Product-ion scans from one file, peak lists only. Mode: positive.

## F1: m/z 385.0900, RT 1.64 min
385.0896 100
96.9429 5
71.4716 2
60.4645 2
59.6460 2

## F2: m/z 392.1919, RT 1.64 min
392.1922 100

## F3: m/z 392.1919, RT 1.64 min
289.0618 68
287.2888 67
96.9461 69
96.9409 100
73.0841 50

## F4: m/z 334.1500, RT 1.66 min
334.1499 100

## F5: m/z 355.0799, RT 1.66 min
355.0797 100

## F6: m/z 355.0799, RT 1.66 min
355.0769 100
352.1531 21
159.8670 17
96.9431 32
79.0466 18
73.0476 33

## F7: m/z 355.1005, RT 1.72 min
355.1010 100

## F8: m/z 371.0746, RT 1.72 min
371.0750 100

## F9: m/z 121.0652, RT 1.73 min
121.0655 100

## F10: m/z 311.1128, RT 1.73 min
311.1135 100

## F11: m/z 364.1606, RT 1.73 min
364.1615 100

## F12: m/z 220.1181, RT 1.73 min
220.1185 100
